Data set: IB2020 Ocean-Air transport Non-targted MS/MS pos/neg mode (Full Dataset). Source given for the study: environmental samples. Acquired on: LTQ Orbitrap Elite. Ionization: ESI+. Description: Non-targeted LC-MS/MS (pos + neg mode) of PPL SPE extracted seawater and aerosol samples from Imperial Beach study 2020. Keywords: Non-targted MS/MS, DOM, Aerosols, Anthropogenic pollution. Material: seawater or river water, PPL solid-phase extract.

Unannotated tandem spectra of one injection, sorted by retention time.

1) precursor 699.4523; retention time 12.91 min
[698.5250:15]
[699.4464:100]

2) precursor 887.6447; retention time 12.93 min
[51.8954:1]
[51.9736:1]
[57.9297:1]
[72.9628:1]
[88.9281:1]
[97.1299:1]
[114.0817:1]
[115.9461:1]
[127.1208:1]
[273.1367:1]
[325.7899:1]
[357.7944:1]
[505.3044:1]
[520.1714:1]
[659.4261:2]
[687.4474:2]
[688.4546:1]
[846.8406:1]
[887.6381:100]

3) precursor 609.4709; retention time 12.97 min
[609.4678:100]

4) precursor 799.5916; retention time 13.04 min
[104.1063:2]
[132.1012:1]
[184.0716:1]
[571.3715:1]
[599.4072:1]
[799.5864:100]

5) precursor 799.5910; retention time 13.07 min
[104.1063:1]
[132.1013:1]
[571.3774:2]
[572.3787:1]
[599.4108:2]
[600.4114:1]
[799.5876:100]

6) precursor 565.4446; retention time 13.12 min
[565.4417:100]

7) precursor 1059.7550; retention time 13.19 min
[85.9101:1]
[97.9607:1]
[108.9491:1]
[184.2006:1]
[379.4123:1]
[444.0934:1]
[549.4652:1]
[604.8370:1]
[648.2776:1]
[763.7457:1]
[835.1840:1]
[895.2382:1]
[931.6550:1]
[1059.7473:100]

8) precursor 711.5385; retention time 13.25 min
[483.3268:1]
[511.3543:1]
[711.5347:100]

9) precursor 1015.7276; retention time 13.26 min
[70.9848:2]
[73.9298:1]
[77.9878:1]
[89.8688:1]
[124.9563:1]
[294.8819:1]
[344.2704:1]
[461.1089:1]
[462.6870:1]
[509.1185:2]
[615.1241:2]
[616.0211:2]
[622.3696:1]
[717.6964:1]
[811.0032:2]
[919.8600:2]
[932.7327:1]
[981.7153:6]
[996.8892:1]
[1015.7216:100]

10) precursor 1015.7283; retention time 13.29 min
[59.9241:2]
[113.9164:2]
[121.0432:2]
[143.9251:2]
[185.0245:2]
[234.7347:2]
[309.2774:4]
[375.4114:2]
[417.8318:2]
[527.7274:2]
[542.0408:2]
[558.8282:3]
[560.7474:2]
[625.9232:2]
[933.8140:3]
[934.6841:2]
[1015.7219:100]

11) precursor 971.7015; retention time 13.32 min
[937.6712:1]
[971.6956:100]

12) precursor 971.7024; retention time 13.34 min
[937.6700:1]
[971.6961:100]

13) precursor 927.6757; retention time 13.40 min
[893.6434:1]
[927.6696:100]

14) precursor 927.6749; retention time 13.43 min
[893.6541:1]
[927.6703:100]

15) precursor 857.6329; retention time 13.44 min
[606.8467:1]
[857.6280:100]

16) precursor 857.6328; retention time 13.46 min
[857.6284:100]
[857.8341:3]

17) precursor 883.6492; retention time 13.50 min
[227.2003:1]
[849.6240:1]
[883.6429:100]

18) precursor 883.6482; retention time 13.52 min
[883.6453:100]
[883.7920:3]

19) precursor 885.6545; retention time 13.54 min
[74.0570:1]
[80.9422:1]
[140.0231:1]
[209.9910:1]
[213.9557:1]
[233.1899:1]
[361.9753:1]
[387.2588:1]
[402.0371:1]
[711.8565:1]
[760.6579:1]
[767.2837:1]
[849.6344:1]
[885.6492:100]

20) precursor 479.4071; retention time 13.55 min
[479.2773:18]
[479.4052:100]

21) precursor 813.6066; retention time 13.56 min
[813.6033:100]
[813.7324:4]
[813.7932:3]

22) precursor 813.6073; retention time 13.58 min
[813.6027:100]
[813.7933:3]

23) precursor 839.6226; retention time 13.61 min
[227.1995:1]
[839.6182:100]

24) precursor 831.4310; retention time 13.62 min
[239.0937:3]
[270.9851:21]
[273.1796:8]
[288.9966:4]
[299.0615:4]
[321.1791:12]
[329.0267:11]
[355.0690:4]
[555.2191:100]
[556.2228:22]
[603.2189:61]
[604.2219:15]
[831.4274:60]

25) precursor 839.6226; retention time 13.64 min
[839.6181:100]
[839.7538:4]
[839.8168:4]

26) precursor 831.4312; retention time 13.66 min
[270.9848:21]
[273.1791:11]
[288.9957:4]
[321.1795:11]
[329.0266:12]
[555.2188:100]
[556.2219:26]
[603.2184:63]
[604.2216:18]
[831.4268:67]

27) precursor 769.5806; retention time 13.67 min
[769.5772:100]

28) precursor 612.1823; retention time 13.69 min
[91.0568:43]
[114.0729:18]
[167.0550:27]
[239.0942:71]
[240.0959:18]
[241.0915:29]
[268.9775:14]
[285.0092:28]
[286.0085:10]
[287.0064:18]
[299.0606:35]
[300.0613:19]
[301.0574:40]
[303.0182:15]
[346.9743:11]
[355.0675:68]
[356.0713:28]
[357.0661:100]
[375.0807:14]
[417.0301:11]
[418.9935:12]
[420.9888:25]

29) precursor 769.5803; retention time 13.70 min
[769.5775:100]

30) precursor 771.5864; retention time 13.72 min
[53.0396:1]
[53.9002:1]
[78.0020:1]
[126.8448:1]
[163.9588:1]
[173.1521:1]
[276.8667:1]
[287.2535:1]
[318.0040:1]
[323.7616:1]
[463.3851:1]
[522.5712:1]
[661.0305:1]
[668.0780:1]
[716.1662:1]
[717.1512:1]
[742.5784:1]
[771.5844:100]
